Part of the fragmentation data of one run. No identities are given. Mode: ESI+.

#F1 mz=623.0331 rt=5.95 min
<pre>
m/z = 125.993; ab = 7
m/z = 204.974; ab = 6
m/z = 289.943; ab = 6
m/z = 329.951; ab = 7
m/z = 331.952; ab = 14
m/z = 351.959; ab = 9
m/z = 353.955; ab = 9
m/z = 393.970; ab = 29
m/z = 413.981; ab = 16
m/z = 415.972; ab = 13
m/z = 455.987; ab = 22
m/z = 457.978; ab = 6
m/z = 475.995; ab = 28
m/z = 477.989; ab = 44
m/z = 540.006; ab = 97
m/z = 541.011; ab = 12
m/z = 558.015; ab = 34
m/z = 623.032; ab = 100
</pre>

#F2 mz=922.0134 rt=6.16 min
<pre>
m/z = 104.104; ab = 9
m/z = 165.807; ab = 6
m/z = 565.956; ab = 6
m/z = 616.798; ab = 5
m/z = 922.012; ab = 100
</pre>

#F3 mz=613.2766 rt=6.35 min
<pre>
m/z = 301.144; ab = 29
m/z = 302.128; ab = 4
m/z = 335.123; ab = 100
m/z = 336.130; ab = 23
m/z = 337.106; ab = 4
</pre>

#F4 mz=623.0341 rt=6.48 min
<pre>
m/z = 287.949; ab = 6
m/z = 289.938; ab = 8
m/z = 290.928; ab = 6
m/z = 331.957; ab = 12
m/z = 351.963; ab = 8
m/z = 353.955; ab = 7
m/z = 393.967; ab = 22
m/z = 413.974; ab = 16
m/z = 415.972; ab = 14
m/z = 455.986; ab = 18
m/z = 457.985; ab = 8
m/z = 475.993; ab = 21
m/z = 477.987; ab = 37
m/z = 478.979; ab = 6
m/z = 540.003; ab = 100
m/z = 541.011; ab = 12
m/z = 558.020; ab = 30
m/z = 623.034; ab = 74
</pre>

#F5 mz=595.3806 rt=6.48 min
<pre>
m/z = 112.052; ab = 4
m/z = 142.937; ab = 5
m/z = 155.042; ab = 5
m/z = 184.075; ab = 10
m/z = 273.124; ab = 4
m/z = 338.023; ab = 6
m/z = 509.275; ab = 11
m/z = 595.378; ab = 100
</pre>

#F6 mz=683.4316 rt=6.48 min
<pre>
m/z = 176.910; ab = 5
m/z = 184.077; ab = 16
m/z = 286.017; ab = 4
m/z = 330.999; ab = 4
m/z = 482.100; ab = 4
m/z = 622.028; ab = 9
m/z = 636.116; ab = 5
m/z = 683.433; ab = 100
</pre>

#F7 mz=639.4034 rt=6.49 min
<pre>
m/z = 134.991; ab = 5
m/z = 155.070; ab = 5
m/z = 163.003; ab = 4
m/z = 167.040; ab = 5
m/z = 179.026; ab = 6
m/z = 184.042; ab = 5
m/z = 184.070; ab = 27
m/z = 377.183; ab = 4
m/z = 389.191; ab = 4
m/z = 582.922; ab = 4
m/z = 639.412; ab = 100
</pre>

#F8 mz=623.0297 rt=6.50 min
<pre>
m/z = 289.942; ab = 9
m/z = 291.936; ab = 8
m/z = 311.947; ab = 7
m/z = 329.955; ab = 9
m/z = 331.949; ab = 12
m/z = 351.955; ab = 9
m/z = 353.951; ab = 8
m/z = 393.971; ab = 29
m/z = 413.972; ab = 18
m/z = 415.970; ab = 15
m/z = 455.985; ab = 20
m/z = 457.990; ab = 9
m/z = 475.994; ab = 22
m/z = 477.994; ab = 35
m/z = 540.006; ab = 100
m/z = 541.005; ab = 13
m/z = 558.015; ab = 35
m/z = 623.033; ab = 80
</pre>

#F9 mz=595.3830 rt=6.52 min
<pre>
m/z = 184.073; ab = 9
m/z = 251.140; ab = 5
m/z = 301.125; ab = 5
m/z = 301.149; ab = 6
m/z = 320.217; ab = 5
m/z = 554.226; ab = 5
m/z = 595.384; ab = 100
</pre>

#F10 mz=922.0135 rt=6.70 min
<pre>
m/z = 120.988; ab = 6
m/z = 146.989; ab = 6
m/z = 184.049; ab = 6
m/z = 184.074; ab = 10
m/z = 301.081; ab = 6
m/z = 301.133; ab = 42
m/z = 302.144; ab = 6
m/z = 309.203; ab = 5
m/z = 352.903; ab = 6
m/z = 422.860; ab = 6
m/z = 644.031; ab = 6
m/z = 922.017; ab = 100
</pre>

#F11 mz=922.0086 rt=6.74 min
<pre>
m/z = 184.072; ab = 11
m/z = 185.088; ab = 6
m/z = 301.149; ab = 20
m/z = 302.135; ab = 7
m/z = 421.232; ab = 5
m/z = 443.848; ab = 6
m/z = 451.009; ab = 5
m/z = 830.144; ab = 7
m/z = 922.007; ab = 100
</pre>

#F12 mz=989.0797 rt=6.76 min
<pre>
m/z = 226.955; ab = 10
m/z = 282.185; ab = 13
m/z = 367.225; ab = 11
m/z = 381.217; ab = 13
m/z = 408.216; ab = 10
m/z = 466.255; ab = 21
m/z = 467.277; ab = 13
m/z = 495.293; ab = 12
m/z = 551.314; ab = 31
m/z = 552.326; ab = 18
m/z = 623.369; ab = 11
m/z = 764.441; ab = 28
m/z = 765.427; ab = 16
m/z = 774.444; ab = 100
m/z = 775.451; ab = 43
m/z = 776.449; ab = 10
m/z = 948.560; ab = 36
m/z = 949.527; ab = 16
</pre>

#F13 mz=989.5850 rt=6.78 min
<pre>
m/z = 367.246; ab = 11
m/z = 466.247; ab = 12
m/z = 466.270; ab = 13
m/z = 467.273; ab = 9
m/z = 495.280; ab = 18
m/z = 551.307; ab = 20
m/z = 552.310; ab = 14
m/z = 623.355; ab = 12
m/z = 764.373; ab = 9
m/z = 764.438; ab = 32
m/z = 765.422; ab = 12
m/z = 774.330; ab = 12
m/z = 774.448; ab = 100
m/z = 775.379; ab = 11
m/z = 775.462; ab = 36
m/z = 776.445; ab = 10
m/z = 948.566; ab = 23
m/z = 949.574; ab = 10
</pre>

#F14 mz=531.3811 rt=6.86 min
<pre>
m/z = 134.986; ab = 4
m/z = 135.004; ab = 8
m/z = 158.962; ab = 5
m/z = 200.945; ab = 5
m/z = 349.188; ab = 5
m/z = 414.345; ab = 6
m/z = 531.386; ab = 100
</pre>

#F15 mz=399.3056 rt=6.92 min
<pre>
m/z = 115.966; ab = 5
m/z = 135.001; ab = 4
m/z = 184.069; ab = 7
m/z = 214.929; ab = 4
m/z = 228.051; ab = 5
m/z = 264.262; ab = 5
m/z = 303.174; ab = 4
m/z = 311.280; ab = 11
m/z = 321.171; ab = 5
m/z = 399.307; ab = 100
</pre>

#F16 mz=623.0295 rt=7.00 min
<pre>
m/z = 287.946; ab = 6
m/z = 289.945; ab = 9
m/z = 290.927; ab = 7
m/z = 331.956; ab = 18
m/z = 351.956; ab = 9
m/z = 393.969; ab = 22
m/z = 413.978; ab = 19
m/z = 415.975; ab = 15
m/z = 455.984; ab = 24
m/z = 457.980; ab = 10
m/z = 475.989; ab = 26
m/z = 477.983; ab = 41
m/z = 478.989; ab = 8
m/z = 539.900; ab = 6
m/z = 540.006; ab = 100
m/z = 541.010; ab = 20
m/z = 558.016; ab = 30
m/z = 623.031; ab = 97
</pre>

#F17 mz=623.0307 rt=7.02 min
<pre>
m/z = 269.931; ab = 7
m/z = 291.937; ab = 6
m/z = 311.940; ab = 6
m/z = 331.955; ab = 14
m/z = 351.961; ab = 15
m/z = 373.963; ab = 7
m/z = 393.970; ab = 22
m/z = 413.975; ab = 14
m/z = 415.964; ab = 17
m/z = 455.989; ab = 21
m/z = 457.976; ab = 9
m/z = 475.991; ab = 33
m/z = 477.990; ab = 50
m/z = 478.984; ab = 9
m/z = 540.004; ab = 100
m/z = 541.011; ab = 12
m/z = 558.019; ab = 36
m/z = 623.030; ab = 89
</pre>

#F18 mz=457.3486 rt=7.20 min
<pre>
m/z = 161.023; ab = 5
m/z = 162.048; ab = 8
m/z = 184.077; ab = 6
m/z = 337.090; ab = 6
m/z = 457.347; ab = 100
</pre>

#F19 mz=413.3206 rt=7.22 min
<pre>
m/z = 184.076; ab = 5
m/z = 200.833; ab = 4
m/z = 331.209; ab = 4
m/z = 413.321; ab = 100
</pre>

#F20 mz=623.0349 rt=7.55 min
<pre>
m/z = 204.973; ab = 7
m/z = 274.931; ab = 6
m/z = 289.946; ab = 9
m/z = 331.954; ab = 15
m/z = 351.963; ab = 9
m/z = 353.956; ab = 7
m/z = 393.972; ab = 17
m/z = 395.968; ab = 6
m/z = 413.974; ab = 16
m/z = 415.973; ab = 17
m/z = 455.986; ab = 15
m/z = 475.997; ab = 25
m/z = 477.990; ab = 47
m/z = 478.994; ab = 9
m/z = 540.007; ab = 100
m/z = 541.010; ab = 15
m/z = 558.018; ab = 33
m/z = 623.032; ab = 86
</pre>

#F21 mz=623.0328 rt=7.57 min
<pre>
m/z = 287.950; ab = 7
m/z = 290.927; ab = 6
m/z = 291.935; ab = 7
m/z = 331.951; ab = 15
m/z = 351.959; ab = 7
m/z = 353.956; ab = 7
m/z = 393.969; ab = 26
m/z = 413.977; ab = 10
m/z = 415.967; ab = 14
m/z = 455.987; ab = 20
m/z = 457.979; ab = 7
m/z = 475.996; ab = 19
m/z = 477.987; ab = 40
m/z = 478.986; ab = 8
m/z = 540.002; ab = 100
m/z = 541.012; ab = 13
m/z = 558.017; ab = 38
m/z = 623.032; ab = 72
</pre>

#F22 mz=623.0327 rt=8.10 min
<pre>
m/z = 125.994; ab = 9
m/z = 216.924; ab = 8
m/z = 269.943; ab = 9
m/z = 290.930; ab = 9
m/z = 331.953; ab = 17
m/z = 351.964; ab = 16
m/z = 353.944; ab = 8
m/z = 393.972; ab = 31
m/z = 413.975; ab = 29
m/z = 415.975; ab = 21
m/z = 455.981; ab = 18
m/z = 457.991; ab = 12
m/z = 475.999; ab = 26
m/z = 477.996; ab = 47
m/z = 540.004; ab = 100
m/z = 541.016; ab = 16
m/z = 558.015; ab = 47
m/z = 623.036; ab = 83
</pre>

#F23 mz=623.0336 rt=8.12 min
<pre>
m/z = 289.944; ab = 13
m/z = 290.926; ab = 10
m/z = 331.959; ab = 24
m/z = 333.948; ab = 10
m/z = 351.952; ab = 13
m/z = 353.958; ab = 9
m/z = 393.973; ab = 18
m/z = 413.977; ab = 23
m/z = 415.969; ab = 17
m/z = 455.987; ab = 28
m/z = 457.961; ab = 9
m/z = 475.993; ab = 29
m/z = 477.986; ab = 42
m/z = 478.982; ab = 9
m/z = 540.009; ab = 94
m/z = 540.999; ab = 8
m/z = 558.018; ab = 56
m/z = 623.037; ab = 100
</pre>

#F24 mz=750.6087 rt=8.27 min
<pre>
m/z = 184.072; ab = 23
m/z = 189.018; ab = 9
m/z = 216.922; ab = 6
m/z = 226.951; ab = 12
m/z = 301.137; ab = 17
m/z = 352.887; ab = 7
m/z = 413.167; ab = 7
m/z = 413.262; ab = 100
m/z = 414.269; ab = 35
</pre>

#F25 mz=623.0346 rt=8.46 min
<pre>
m/z = 158.968; ab = 7
m/z = 226.947; ab = 7
m/z = 287.947; ab = 12
m/z = 289.948; ab = 8
m/z = 331.957; ab = 12
m/z = 351.962; ab = 18
m/z = 393.970; ab = 21
m/z = 413.979; ab = 23
m/z = 415.969; ab = 15
m/z = 416.952; ab = 7
m/z = 455.979; ab = 9
m/z = 457.986; ab = 11
m/z = 475.986; ab = 18
m/z = 477.990; ab = 36
m/z = 540.006; ab = 100
m/z = 541.009; ab = 19
m/z = 558.016; ab = 30
m/z = 623.033; ab = 92
</pre>

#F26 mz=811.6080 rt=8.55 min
<pre>
m/z = 146.983; ab = 24
m/z = 158.965; ab = 5
m/z = 184.072; ab = 100
m/z = 200.955; ab = 12
m/z = 208.002; ab = 8
m/z = 226.952; ab = 6
m/z = 605.555; ab = 10
m/z = 626.611; ab = 5
m/z = 751.523; ab = 6
</pre>

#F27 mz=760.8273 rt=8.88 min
<pre>
m/z = 158.968; ab = 12
m/z = 184.072; ab = 100
m/z = 185.081; ab = 12
m/z = 186.080; ab = 5
m/z = 200.947; ab = 6
m/z = 216.920; ab = 31
m/z = 218.922; ab = 15
m/z = 226.897; ab = 6
m/z = 226.949; ab = 64
m/z = 244.978; ab = 5
m/z = 284.815; ab = 5
m/z = 294.932; ab = 8
m/z = 352.742; ab = 5
m/z = 352.895; ab = 9
m/z = 362.916; ab = 8
m/z = 380.957; ab = 5
m/z = 420.883; ab = 7
m/z = 421.905; ab = 4
</pre>

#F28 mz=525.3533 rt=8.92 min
<pre>
m/z = 107.978; ab = 3
m/z = 135.001; ab = 5
m/z = 156.999; ab = 3
m/z = 184.863; ab = 3
m/z = 184.889; ab = 8
m/z = 185.893; ab = 3
m/z = 215.124; ab = 3
m/z = 243.099; ab = 5
m/z = 252.875; ab = 4
m/z = 252.971; ab = 3
m/z = 268.290; ab = 9
m/z = 269.303; ab = 3
m/z = 272.296; ab = 3
m/z = 296.328; ab = 10
m/z = 297.336; ab = 4
m/z = 300.322; ab = 4
m/z = 403.314; ab = 3
m/z = 525.351; ab = 100
</pre>

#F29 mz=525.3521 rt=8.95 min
<pre>
m/z = 135.005; ab = 11
m/z = 184.086; ab = 4
m/z = 184.892; ab = 16
m/z = 190.042; ab = 4
m/z = 200.947; ab = 4
m/z = 252.878; ab = 17
m/z = 268.301; ab = 35
m/z = 269.298; ab = 9
m/z = 272.296; ab = 8
m/z = 282.302; ab = 8
m/z = 296.331; ab = 33
m/z = 297.339; ab = 10
m/z = 506.563; ab = 15
m/z = 525.352; ab = 100
</pre>

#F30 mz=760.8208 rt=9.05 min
<pre>
m/z = 135.006; ab = 18
m/z = 158.964; ab = 35
m/z = 184.071; ab = 80
m/z = 184.891; ab = 12
m/z = 200.951; ab = 19
m/z = 216.922; ab = 45
m/z = 218.916; ab = 16
m/z = 226.950; ab = 100
m/z = 244.966; ab = 8
m/z = 270.983; ab = 12
m/z = 284.908; ab = 7
m/z = 294.925; ab = 7
m/z = 320.835; ab = 6
m/z = 336.922; ab = 8
m/z = 352.898; ab = 20
m/z = 378.920; ab = 9
m/z = 420.870; ab = 9
m/z = 488.876; ab = 7
</pre>

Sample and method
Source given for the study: animalia
Acquired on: maXis
Preparation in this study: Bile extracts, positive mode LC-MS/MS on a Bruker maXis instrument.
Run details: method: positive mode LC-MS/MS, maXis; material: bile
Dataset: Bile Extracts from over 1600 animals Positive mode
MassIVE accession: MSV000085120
